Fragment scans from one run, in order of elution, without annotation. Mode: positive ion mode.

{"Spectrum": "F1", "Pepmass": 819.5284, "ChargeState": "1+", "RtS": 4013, "data": [[95.0852,2],[97.1007,5],[98.9837,2],[109.1008,3],[111.1166,3],[121.1017,1],[123.1162,1],[124.9995,7],[135.1154,1],[146.9816,21],[184.0730,100],[185.0766,21],[186.0774,7]]}

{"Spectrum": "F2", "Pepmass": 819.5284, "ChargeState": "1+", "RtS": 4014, "data": [[183.9960,19],[185.0411,5],[322.0431,5],[367.4197,1],[371.0595,2],[445.0399,1],[463.5005,27],[633.7477,1],[634.6665,15],[673.7536,77],[676.8701,2],[678.8187,5],[695.7581,100],[721.7078,4],[759.8325,3],[760.7615,6],[761.8514,2],[783.7877,2],[789.6460,1],[800.9434,7],[801.8722,16],[802.6909,5]]}

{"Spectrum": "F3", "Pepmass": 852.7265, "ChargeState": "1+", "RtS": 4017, "data": [[95.0851,2],[97.1009,4],[109.1008,2],[111.1167,4],[120.9660,3],[124.9997,2],[125.1322,1],[146.9817,66],[164.0080,5],[184.0731,85],[265.2527,1],[577.5195,2],[647.6324,52],[648.6376,3],[669.6152,29],[670.6198,2],[689.6434,6],[711.6241,5],[793.6063,100],[794.6094,7]]}

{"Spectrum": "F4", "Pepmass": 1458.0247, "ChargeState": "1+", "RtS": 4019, "data": [[575.4928,21],[578.7258,20],[601.6439,33],[602.6504,43],[603.6006,57],[604.7125,45],[605.7386,26],[852.4412,24],[853.6482,38],[857.5178,81],[875.4465,58],[877.6356,21],[879.5770,33],[880.7064,30],[881.5510,20],[882.5063,21],[883.5977,31],[897.5822,34],[1398.4080,34],[1439.4736,53],[1440.2844,100],[1441.1191,24]]}

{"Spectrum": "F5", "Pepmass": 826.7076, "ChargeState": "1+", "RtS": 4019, "data": [[95.0853,1],[101.0595,1],[111.0438,3],[120.9661,1],[124.9995,3],[129.0546,1],[146.9817,25],[184.0730,100],[185.0765,3],[207.9989,1],[222.0133,9],[239.2378,2],[441.3229,1],[551.5013,10],[553.4470,3],[605.5491,3],[621.6162,25],[627.5323,3],[643.5988,10],[767.5910,50]]}

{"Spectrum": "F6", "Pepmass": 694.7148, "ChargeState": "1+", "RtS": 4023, "data": [[253.2089,5],[309.3172,5],[310.3682,4],[338.3868,11],[339.3186,8],[341.3925,5],[397.4460,5],[580.8839,4],[600.4667,4],[604.0595,4],[617.2358,5],[621.0362,5],[631.7281,14],[634.6708,4],[636.7005,65],[652.7749,5],[658.7184,6],[659.7446,4],[662.8790,7],[676.6818,100],[677.6939,25],[678.3014,4]]}

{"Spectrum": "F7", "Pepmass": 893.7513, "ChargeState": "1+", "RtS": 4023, "data": [[143.8473,3],[146.9817,13],[184.0730,100],[185.0768,8],[329.0646,2],[407.8497,2],[437.1104,2],[465.5692,2],[494.8140,2],[496.6049,2],[497.2974,3],[524.5742,13],[527.3073,2],[597.1607,2],[601.0339,2],[612.9396,2],[639.1366,4],[655.4290,2],[688.2536,2],[711.6372,4],[747.4101,2],[828.4930,3]]}

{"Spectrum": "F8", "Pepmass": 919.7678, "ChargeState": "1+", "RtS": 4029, "data": [[104.1067,3],[110.9184,3],[146.9426,3],[146.9815,10],[150.9837,3],[170.9626,3],[184.0730,100],[185.0766,8],[351.9456,3],[359.3373,3],[438.0630,3],[550.4844,3],[550.5921,8],[639.1414,22],[640.1523,3],[663.5002,4],[737.6372,6],[778.2576,3],[802.0033,3],[832.5840,9],[845.3172,3],[915.7238,3]]}

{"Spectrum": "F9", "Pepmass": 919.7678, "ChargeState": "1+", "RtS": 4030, "data": [[550.7784,32],[591.7534,15],[599.7010,17],[620.7294,15],[637.5005,37],[639.3647,57],[640.3130,21],[648.8593,16],[663.7101,39],[736.8297,18],[737.8355,15],[832.8223,51],[834.7926,15],[859.2430,17],[859.9134,67],[860.8159,97],[861.8765,58],[873.9316,14],[884.0672,18],[901.3506,77],[902.0756,100],[902.8311,27]]}

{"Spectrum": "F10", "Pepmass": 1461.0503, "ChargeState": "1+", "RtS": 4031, "data": [[578.6462,25],[745.4303,18],[850.5474,23],[852.5183,28],[853.6581,52],[854.5724,26],[857.4469,98],[858.6708,29],[868.5901,35],[871.4276,48],[872.5420,62],[877.6407,19],[878.5082,30],[881.6370,19],[885.6505,95],[886.5322,100],[900.5356,48],[1275.2253,21],[1401.1855,43],[1402.4935,32],[1425.2327,20],[1443.2924,97]]}

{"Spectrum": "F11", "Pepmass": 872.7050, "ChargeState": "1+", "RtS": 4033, "data": [[184.0103,100],[184.9435,2],[504.3950,3],[576.6935,1],[589.7319,2],[590.6520,2],[608.5334,2],[615.6925,2],[616.4949,1],[687.7789,16],[731.8428,2],[783.9805,1],[812.0371,2],[813.0372,6],[813.7681,8],[814.7874,4],[836.9199,1],[837.8732,2],[840.8398,1],[853.9457,8],[854.9410,19],[855.7583,4]]}

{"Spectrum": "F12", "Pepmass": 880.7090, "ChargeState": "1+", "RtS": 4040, "data": [[184.0011,48],[579.6045,2],[580.6777,1],[581.5292,2],[594.5419,2],[603.6023,1],[604.6443,4],[605.6367,6],[606.5828,1],[674.7564,2],[675.7299,1],[696.7983,3],[697.7344,2],[739.7759,5],[819.8235,9],[820.7474,100],[821.7262,57],[837.0855,1],[837.8233,7],[861.8704,2],[862.8745,4],[863.7361,2]]}

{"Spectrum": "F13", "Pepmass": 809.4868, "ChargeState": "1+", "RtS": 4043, "data": [[263.3244,1],[291.3083,1],[305.3704,2],[319.3968,2],[321.3943,1],[333.3387,2],[340.0318,16],[361.3871,1],[417.4817,53],[433.9358,1],[435.4738,100],[436.0848,2],[749.6558,2],[791.1309,2],[792.3749,13]]}

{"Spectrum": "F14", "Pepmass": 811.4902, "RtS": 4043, "data": [[184.1274,10],[340.0033,21],[341.0334,13],[342.0558,11],[417.4946,71],[418.4897,52],[419.4896,40],[435.4776,100],[436.5099,94],[537.3997,3],[627.7115,8],[628.7443,6],[630.6970,6],[751.6017,82],[752.6425,44],[753.6011,6],[754.8156,3],[767.7798,14],[768.7690,6],[792.8553,20],[793.7285,38],[794.5940,33]]}

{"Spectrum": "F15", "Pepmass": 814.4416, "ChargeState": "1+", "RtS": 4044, "data": [[95.0851,3],[97.1007,2],[109.1009,2],[111.1165,1],[121.1012,2],[124.9997,3],[135.1170,1],[184.0731,100],[185.0767,4],[207.9980,1],[339.2891,38],[340.2916,1],[341.3063,2],[367.3208,3],[378.4097,2],[392.2920,3],[395.3509,7],[423.3825,16],[425.4000,2],[451.4141,4],[476.3850,7],[814.4448,32]]}

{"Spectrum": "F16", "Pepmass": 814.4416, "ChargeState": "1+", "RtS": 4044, "data": [[184.0173,22],[339.3362,14],[364.3204,8],[390.3453,7],[392.3601,40],[395.4213,3],[420.4197,16],[423.4250,15],[437.5148,3],[448.4233,9],[451.5481,4],[474.5469,5],[475.5306,4],[476.4693,100],[629.7067,9],[673.6668,9],[754.7548,4],[755.7314,6],[770.7634,3],[795.8644,14],[796.8483,34],[797.8989,5]]}

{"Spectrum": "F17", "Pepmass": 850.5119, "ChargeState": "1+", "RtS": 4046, "data": [[95.0853,1],[97.1009,2],[111.1169,1],[120.9660,2],[121.1007,1],[124.9993,3],[135.1168,1],[146.9816,17],[164.0085,2],[184.0730,100],[185.0771,2],[186.0770,1],[222.0139,1],[274.9688,5],[363.3570,1],[399.9949,2],[400.9946,3],[576.5006,3],[645.6176,7],[667.6027,5],[674.9481,2],[791.5906,18]]}

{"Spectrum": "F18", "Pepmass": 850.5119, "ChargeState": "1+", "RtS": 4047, "data": [[184.0150,10],[451.5020,3],[465.5614,3],[563.6959,2],[575.6625,2],[576.6982,11],[577.6544,3],[645.7085,3],[651.7075,5],[667.8176,3],[709.7327,4],[749.7173,2],[751.6885,2],[768.7502,2],[790.9324,5],[791.7473,100],[792.7495,3],[794.8118,2],[807.8470,9],[832.0233,4],[832.9419,8],[833.9418,4]]}

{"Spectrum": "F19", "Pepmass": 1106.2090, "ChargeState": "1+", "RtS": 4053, "data": [[296.3313,6],[297.3344,4],[534.5979,1],[535.6013,2],[552.6085,60],[553.6110,100],[554.6136,45],[555.6157,6]]}

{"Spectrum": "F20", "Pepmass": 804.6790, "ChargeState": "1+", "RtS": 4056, "data": [[184.0239,100],[184.9938,3],[566.6086,1],[605.6653,35],[619.6374,3],[621.7271,1],[663.7938,3],[743.9550,1],[744.7606,2],[745.6509,4],[769.0546,1],[785.8141,4],[786.8195,5],[787.8632,3]]}

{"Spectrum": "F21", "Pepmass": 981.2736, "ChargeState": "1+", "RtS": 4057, "data": [[281.0288,88],[282.0959,27],[283.0139,29],[341.0198,48],[342.1437,13],[343.0942,20],[355.1555,40],[357.2144,23],[429.1448,88],[430.1574,55],[431.1665,64],[503.1424,48],[504.1711,38],[505.1561,74],[574.5424,100],[575.5654,49],[576.6934,26],[893.9272,15],[922.8398,16],[946.1803,13],[964.0867,84],[965.0373,64]]}

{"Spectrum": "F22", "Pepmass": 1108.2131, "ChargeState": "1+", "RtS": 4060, "data": [[296.3309,4],[297.3340,5],[298.3376,3],[535.6000,1],[536.6035,2],[537.6074,1],[552.6078,16],[553.6108,65],[554.6133,100],[555.6158,71],[556.6192,20]]}

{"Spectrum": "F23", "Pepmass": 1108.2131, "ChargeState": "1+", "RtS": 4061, "data": [[552.8492,24],[553.7782,73],[554.6874,100],[555.6282,53],[556.6400,10]]}

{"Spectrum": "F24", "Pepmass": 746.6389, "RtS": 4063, "data": [[184.0135,36],[419.4048,2],[420.2806,1],[552.7070,100],[553.7800,1],[605.6357,20],[685.9083,1],[686.8731,1],[688.9389,1],[703.6136,7],[727.8942,2],[728.8550,7],[729.7308,1]]}

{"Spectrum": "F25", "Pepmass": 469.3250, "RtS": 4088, "data": [[170.9220,7],[184.9734,18],[213.1922,8],[329.1535,100],[330.2215,17],[337.1675,7],[343.2578,11],[381.3260,12],[395.2851,9],[408.7487,12],[409.4292,23],[411.0244,20],[433.3988,7],[450.4836,18],[451.3647,93],[452.3098,25]]}

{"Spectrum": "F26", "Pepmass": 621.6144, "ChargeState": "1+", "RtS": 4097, "data": [[141.0235,16],[155.0837,15],[169.1240,17],[183.1761,17],[197.1646,19],[211.1499,12],[225.2416,13],[239.1714,25],[297.3033,25],[309.3576,26],[347.4174,34],[365.4245,38],[509.2621,19],[561.4023,20],[563.5118,11],[565.3997,37],[579.6467,18],[585.7651,14],[592.8193,15],[602.7610,46],[603.6883,100],[604.7162,36]]}

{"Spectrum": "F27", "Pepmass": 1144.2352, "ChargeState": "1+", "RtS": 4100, "data": [[131.0624,38],[143.1896,35],[166.1796,40],[312.9037,43],[387.4062,50],[517.3522,42],[536.5795,40],[540.4244,47],[552.6021,62],[557.4464,79],[566.6294,66],[578.6272,65],[592.6344,100],[607.7417,47],[627.6569,40],[651.1772,42],[711.0111,38],[867.8990,37],[884.0464,44],[957.6709,34],[957.8537,37]]}

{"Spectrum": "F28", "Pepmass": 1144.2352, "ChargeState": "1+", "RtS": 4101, "data": [[504.4744,15],[506.4839,14],[518.5692,29],[532.6215,18],[540.5361,19],[552.8130,35],[557.6165,14],[566.7399,23],[578.7814,23],[585.7408,22],[592.9314,71],[891.7668,16],[892.6870,13],[1028.1506,17],[1055.6046,17],[1056.3306,14],[1084.2048,56],[1086.0330,12],[1086.9084,18],[1114.5870,15],[1126.1769,100],[1127.0333,35]]}

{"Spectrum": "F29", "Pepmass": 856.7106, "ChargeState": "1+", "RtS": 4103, "data": [[183.9811,100],[592.5291,3],[673.7205,1],[715.6995,1],[769.5104,2],[796.7120,4],[797.6653,2],[798.7136,1],[837.8829,2],[838.8298,5],[839.7482,2]]}

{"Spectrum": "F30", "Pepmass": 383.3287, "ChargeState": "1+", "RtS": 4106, "data": [[81.0937,6],[109.1244,5],[157.0404,15],[163.1189,11],[189.1595,5],[191.1980,4],[239.1686,5],[247.3059,7],[253.2510,8],[255.3007,6],[271.2695,7],[285.3214,5],[295.2739,5],[301.2988,7],[309.3823,4],[323.2562,16],[325.3228,7],[327.1389,37],[347.3538,5],[355.3619,5],[365.3360,100],[366.4186,9]]}

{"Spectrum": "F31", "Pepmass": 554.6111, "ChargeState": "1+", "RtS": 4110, "data": [[296.5404,25],[297.5253,31],[535.9393,100]]}

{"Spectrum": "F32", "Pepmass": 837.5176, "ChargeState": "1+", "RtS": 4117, "data": [[277.2852,1],[291.3327,1],[305.2344,1],[319.3112,2],[339.9736,14],[347.3681,2],[361.4406,1],[375.4474,2],[389.4279,1],[445.4684,57],[463.4455,100],[464.4401,1],[777.6339,2],[778.6782,5],[818.8891,1],[819.9866,6],[820.6492,7]]}

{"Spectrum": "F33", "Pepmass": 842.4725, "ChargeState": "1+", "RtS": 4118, "data": [[184.0072,6],[287.2407,5],[295.2785,6],[313.2839,12],[392.3553,14],[420.3755,7],[451.5211,8],[476.5082,5],[495.5514,52],[521.5637,42],[523.6360,5],[543.5544,5],[569.5776,22],[571.5727,5],[597.6069,44],[625.6331,29],[782.7945,6],[783.8455,5],[807.8790,4],[824.0244,7],[825.0395,13],[825.8440,100]]}

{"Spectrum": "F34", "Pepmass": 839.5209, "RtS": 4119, "data": [[340.0651,16],[341.0130,8],[342.0585,12],[463.5309,94],[465.5609,100],[563.6243,8],[564.6750,17],[654.7285,3],[754.7451,5],[761.6321,3],[762.7124,18],[778.8726,3],[779.7715,40],[780.7594,57],[781.9164,5],[791.7460,4],[792.7017,22],[795.7562,9],[796.8167,4],[820.8391,5],[821.8507,19],[822.6705,30]]}

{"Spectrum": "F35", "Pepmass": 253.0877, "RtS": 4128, "data": [[58.9859,35],[97.0955,4],[111.1202,3],[137.1498,7],[138.0867,14],[139.0980,3],[151.1163,6],[169.0221,8],[175.1024,4],[177.1858,8],[179.0020,6],[193.0527,48],[194.1839,5],[195.0270,90],[196.1686,25],[207.0769,10],[210.9909,58],[217.1942,12],[225.2256,5],[234.2635,4],[235.1914,100],[236.1472,19]]}

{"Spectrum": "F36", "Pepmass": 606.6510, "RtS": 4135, "data": [[265.2704,2],[266.2861,2],[270.3041,2],[284.3076,81],[298.3149,2],[300.3607,6],[312.3553,5],[340.4103,100],[356.4316,11],[546.5189,1],[548.5754,2],[587.8370,1],[588.7335,8],[589.6586,3]]}

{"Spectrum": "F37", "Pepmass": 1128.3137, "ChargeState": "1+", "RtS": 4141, "data": [[147.0654,27],[149.0447,65],[207.0322,22],[221.0840,100],[222.0847,20],[225.0424,50],[239.0948,29],[266.9983,20],[281.0505,86],[282.0504,19],[285.0092,35],[299.0612,47],[341.0173,75],[342.0174,31],[355.0689,89],[356.0699,38],[359.0281,49],[400.9830,18],[415.0356,22],[429.0877,18],[518.3378,22],[546.3693,84]]}

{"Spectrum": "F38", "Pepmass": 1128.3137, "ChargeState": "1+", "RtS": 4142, "data": [[147.0655,30],[149.0447,73],[207.0318,31],[209.0112,8],[221.0842,100],[225.0426,64],[239.0948,24],[265.0190,8],[266.9988,37],[281.0509,91],[285.0092,55],[299.0611,58],[324.9863,14],[326.9654,18],[341.0174,72],[344.9763,22],[355.0692,41],[359.0280,51],[400.9832,30],[415.0364,12],[418.9944,8],[546.3700,34]]}

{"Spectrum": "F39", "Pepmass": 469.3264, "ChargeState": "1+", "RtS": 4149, "data": [[171.0623,10],[254.3102,21],[255.2772,7],[256.2967,14],[272.2961,22],[325.3419,8],[329.2177,100],[395.4001,7],[409.3459,34],[410.4606,9],[411.3053,15],[425.4281,8],[427.4509,12],[450.4530,26],[451.4431,86],[452.3996,19]]}

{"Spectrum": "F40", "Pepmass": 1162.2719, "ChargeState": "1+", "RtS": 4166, "data": [[296.3309,2],[297.3342,1],[324.3619,1],[325.3654,1],[562.6282,1],[563.6321,2],[564.6365,1],[580.6385,45],[581.6420,100],[582.6450,65],[583.6475,10]]}

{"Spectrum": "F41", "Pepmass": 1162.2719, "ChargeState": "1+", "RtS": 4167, "data": [[563.7788,2],[581.1473,98],[581.8354,100],[582.5742,78],[583.6140,3]]}

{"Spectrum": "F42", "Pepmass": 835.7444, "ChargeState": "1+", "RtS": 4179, "data": [[505.5846,7],[523.5385,10],[535.5842,6],[537.7646,7],[549.6934,6],[550.6619,6],[551.6393,7],[562.7563,12],[563.6789,9],[564.6091,8],[569.7235,6],[583.4976,5],[642.7767,8],[711.8647,6],[723.7711,12],[748.7325,8],[775.8777,8],[776.7631,33],[779.7907,100],[799.8950,6],[817.7329,31],[818.9024,17]]}

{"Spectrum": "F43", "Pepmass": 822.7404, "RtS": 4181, "data": [[521.5829,27],[522.5941,85],[523.5714,81],[524.5830,5],[525.5599,4],[547.6016,7],[548.6154,23],[549.6339,51],[550.6364,87],[551.5991,100],[552.6152,2],[575.6566,13],[576.6178,49],[577.5932,68],[578.6025,9],[579.6165,11],[603.6600,3],[604.6443,13],[605.6452,20],[787.8391,2],[804.9364,4],[805.8254,41]]}

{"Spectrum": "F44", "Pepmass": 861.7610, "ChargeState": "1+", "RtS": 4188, "data": [[109.1006,1],[124.9996,1],[133.0714,1],[184.0731,100],[185.0767,25],[186.0774,17],[187.0803,2],[243.7578,1],[313.2459,2],[352.6876,1],[404.0557,1],[440.0814,1],[449.0340,1],[452.7680,1],[460.9282,1],[482.5370,1],[551.4790,2],[567.9662,2],[815.0038,1],[843.7821,2],[843.9230,2]]}

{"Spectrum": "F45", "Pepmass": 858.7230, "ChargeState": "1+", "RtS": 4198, "data": [[183.9868,100],[287.1703,8],[535.6552,5],[537.5312,70],[549.5415,10],[559.5435,5],[561.5704,10],[563.5849,7],[571.5725,4],[573.5420,5],[577.5977,4],[585.5447,13],[587.5630,6],[589.6052,7],[599.5965,10],[601.5881,5],[603.6166,9],[613.5597,5],[823.7943,5],[839.8806,6],[841.0563,11],[841.8276,38]]}

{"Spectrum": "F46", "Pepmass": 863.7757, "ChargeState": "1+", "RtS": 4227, "data": [[94.0356,49],[121.1012,48],[173.9733,40],[287.2346,56],[307.8854,37],[313.2503,87],[375.9522,42],[533.4750,77],[551.4737,100],[554.6198,41],[561.8569,45],[643.7849,44],[651.2004,43],[665.9318,41],[707.2930,39],[838.3813,53]]}

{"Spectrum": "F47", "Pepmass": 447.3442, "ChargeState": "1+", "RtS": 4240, "data": [[83.0771,2],[85.0632,26],[99.0227,23],[139.8222,1],[141.0458,87],[148.9304,10],[167.0094,2],[289.0974,100],[307.1582,42],[389.3114,1],[411.4396,1],[429.3756,7],[430.2649,1],[431.1000,1]]}

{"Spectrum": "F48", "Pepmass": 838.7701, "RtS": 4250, "data": [[524.5737,10],[525.5570,10],[537.6118,17],[538.5987,47],[539.5689,47],[549.5895,6],[550.6369,16],[551.5945,25],[552.6083,28],[553.5936,29],[563.6151,25],[564.6053,90],[565.5688,100],[566.5383,9],[567.5680,8],[577.6309,10],[578.6099,34],[579.5876,44],[592.6395,18],[593.6296,22],[821.0914,5],[821.8248,21]]}

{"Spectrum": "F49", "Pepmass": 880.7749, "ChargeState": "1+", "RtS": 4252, "data": [[535.5967,37],[536.6182,52],[574.6133,9],[596.6322,10],[597.6065,24],[598.6068,41],[599.6046,29],[600.7305,25],[601.6195,9],[610.6891,8],[623.6139,33],[624.6199,100],[625.6027,28],[626.6143,17],[627.6547,6],[652.6904,7],[653.7246,6],[821.8355,11],[822.7969,46],[823.9189,7],[864.1577,9],[864.8864,42]]}

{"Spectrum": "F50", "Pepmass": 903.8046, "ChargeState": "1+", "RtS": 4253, "data": [[573.5602,3],[577.6012,10],[578.5981,20],[579.6256,17],[580.6291,12],[601.6107,9],[602.6180,22],[603.6114,36],[604.6159,34],[605.6116,13],[606.6466,10],[619.5956,3],[628.6683,10],[629.6583,22],[630.6549,23],[631.6656,3],[632.6517,2],[647.6235,9],[867.9672,3],[868.8635,13],[885.8414,18],[886.8669,100]]}

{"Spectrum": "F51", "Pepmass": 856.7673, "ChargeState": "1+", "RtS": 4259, "data": [[95.0852,1],[97.1009,1],[109.1009,1],[111.1165,1],[123.1168,1],[124.9997,2],[184.0730,100],[185.0768,10],[289.2505,1],[856.7750,14]]}

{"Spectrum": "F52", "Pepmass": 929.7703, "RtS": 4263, "data": [[351.2496,14],[577.6324,10],[578.6032,27],[579.6208,38],[580.6276,17],[601.5699,47],[602.5864,8],[627.6157,8],[628.6444,22],[629.6188,30],[630.6324,18],[645.5526,59],[646.5455,13],[654.6491,17],[655.6537,27],[656.6973,15],[673.5848,55],[674.5844,11],[894.8287,7],[911.0135,5],[911.9315,85],[912.8813,100]]}

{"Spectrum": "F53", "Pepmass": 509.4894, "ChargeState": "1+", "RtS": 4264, "data": [[99.1021,9],[113.0577,9],[123.0639,7],[127.0371,8],[137.0587,4],[141.1133,12],[155.0524,12],[165.1321,5],[169.2080,7],[183.2004,6],[211.1811,9],[225.1774,23],[226.2665,4],[253.2386,7],[269.2871,15],[281.2680,39],[300.3756,4],[449.4118,9],[451.0370,68],[452.0706,8],[491.2082,100],[492.4986,16]]}

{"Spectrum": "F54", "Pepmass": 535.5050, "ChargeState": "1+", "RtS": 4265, "data": [[121.0145,18],[123.0858,19],[135.0379,25],[141.1385,21],[149.0758,19],[225.2268,30],[237.3012,33],[263.3010,22],[279.3351,22],[281.2690,63],[282.3066,28],[289.2822,35],[295.2646,35],[296.3576,18],[307.3307,70],[313.3432,18],[461.4911,20],[475.3540,17],[477.3966,25],[481.5712,87],[517.5431,100],[518.5309,20]]}

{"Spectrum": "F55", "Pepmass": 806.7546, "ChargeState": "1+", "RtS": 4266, "data": [[95.0849,4],[109.1010,3],[142.1230,2],[184.0730,100],[185.0767,11],[186.0783,3],[210.0934,2],[217.1219,6],[239.2361,4],[240.2390,3],[267.2680,38],[268.2709,21],[296.3275,2],[297.2373,2],[377.2299,2],[535.4696,7],[539.5972,3],[549.4885,2],[592.1185,2],[641.0543,2],[685.3965,2],[788.8563,3]]}

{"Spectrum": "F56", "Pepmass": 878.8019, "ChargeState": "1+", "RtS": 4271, "data": [[550.5797,2],[551.5402,2],[576.7015,2],[577.6308,30],[578.6210,100],[579.5745,99],[603.6176,10],[604.6216,41],[605.5884,48],[606.5291,2],[607.6315,2],[632.6445,1],[633.6124,1],[861.0005,3],[861.8528,22]]}

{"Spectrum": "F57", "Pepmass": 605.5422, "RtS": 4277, "data": [[135.0178,10],[137.0355,4],[149.0564,8],[151.0712,6],[163.0774,6],[165.1080,5],[177.0952,3],[247.2362,23],[248.2219,17],[265.2147,100],[266.2126,73],[267.2176,14],[293.2504,6],[321.2580,20],[322.2654,19],[323.2506,4],[339.2905,12],[340.2929,14],[341.3049,6],[530.5358,21],[531.5389,7],[548.5543,5]]}

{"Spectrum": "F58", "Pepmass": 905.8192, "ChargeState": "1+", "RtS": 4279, "data": [[576.6716,1],[577.5670,2],[578.5511,2],[579.6194,2],[601.5756,3],[602.7026,1],[603.7031,17],[604.6763,65],[605.6230,100],[606.5737,63],[607.5869,2],[621.5855,4],[631.6822,2],[632.6335,2],[633.6392,2],[634.6294,1],[649.5489,4],[870.8553,2],[887.8351,9],[888.8380,25]]}

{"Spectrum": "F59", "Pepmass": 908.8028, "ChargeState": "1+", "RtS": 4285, "data": [[240.2549,1],[293.2876,2],[311.2922,4],[563.6770,100],[597.6725,1],[599.6412,1],[603.6891,3],[604.6724,2],[609.6900,12],[623.6761,5],[624.6802,2],[625.6773,43],[626.6570,17],[627.6609,5],[628.6809,1],[635.6937,3],[649.6818,5],[651.6859,26],[652.6617,1],[873.8792,1],[891.9104,42]]}

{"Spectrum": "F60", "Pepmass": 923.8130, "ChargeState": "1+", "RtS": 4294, "data": [[313.2721,13],[576.6827,16],[577.5871,42],[578.5677,67],[593.5346,32],[612.6298,12],[619.6584,11],[625.5640,23],[626.5571,49],[627.6546,18],[639.5942,68],[640.6083,100],[641.6677,38],[651.5461,12],[652.6052,14],[653.6151,23],[863.8243,10],[864.7392,15],[865.7476,41],[867.8295,14],[905.9183,59],[906.8749,74]]}

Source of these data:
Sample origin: Homo sapiens
MS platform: LTQ Orbitrap Velos
Sample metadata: method: lipidomics, positive mode; material: Calu-3 2B4 cells; treatment: icMERS-CoV infection; time: 12 hours
Project: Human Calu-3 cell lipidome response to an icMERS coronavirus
